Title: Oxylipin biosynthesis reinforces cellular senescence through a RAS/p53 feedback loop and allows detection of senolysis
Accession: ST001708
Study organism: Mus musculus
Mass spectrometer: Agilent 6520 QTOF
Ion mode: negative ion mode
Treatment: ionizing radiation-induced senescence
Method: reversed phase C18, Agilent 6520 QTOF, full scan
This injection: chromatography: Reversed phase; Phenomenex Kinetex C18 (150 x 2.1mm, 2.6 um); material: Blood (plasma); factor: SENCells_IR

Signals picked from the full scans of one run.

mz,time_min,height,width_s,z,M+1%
145.052,30.03,2.5e3,152,-,-
790.543,30.05,1.3e4,97,-,-
746.514,30.05,5.7e3,56,-,-
585.330,30.05,4.9e3,33,-,-
226.978,30.05,4.2e3,84,-,-
505.365,30.05,3.1e3,22,-,-
779.580,30.05,2.9e3,23,-,-
879.514,30.05,2.3e3,70,-,-
431.338,30.07,2.5e3,275,-,-
329.287,30.08,6.2e3,318,-,-
845.671,30.10,3.9e3,24,-,-
704.525,30.12,3.7e3,102,-,-
591.530,30.12,2.3e3,26,1,49
775.617,30.15,4.6e3,15,-,-
803.594,30.18,2.6e3,196,-,-
773.632,30.20,1.2e4,17,-,-
805.592,30.20,3.0e3,34,-,-
730.548,30.24,4.3e3,21,-,-
155.071,30.24,2.3e3,52,-,-
703.596,30.25,6.8e3,59,-,-
641.572,30.27,2.4e4,91,-,-
727.591,30.29,2.3e4,52,-,-
491.326,30.29,4.9e3,91,-,-
127.071,30.29,2.9e3,19,-,-
701.593,30.30,2.6e4,318,-,-
473.384,30.30,1.6e4,47,-,-
791.549,30.30,7.2e3,97,-,-
747.624,30.30,5.3e3,66,-,-
824.445,30.30,4.4e3,379,-,-
213.149,30.30,3.8e3,39,-,-
935.576,30.30,3.5e3,12,-,-
1051.252,30.30,3.0e3,28,-,-
832.495,30.30,2.3e3,24,-,-
257.170,30.30,2.3e3,36,-,-
731.559,30.34,2.4e3,12,-,-
159.083,30.37,6.7e3,151,-,-
327.236,30.39,2.4e3,22,-,-
822.439,30.40,2.6e4,400,-,-
774.623,30.40,8.2e3,130,-,-
766.377,30.40,6.9e3,297,-,-
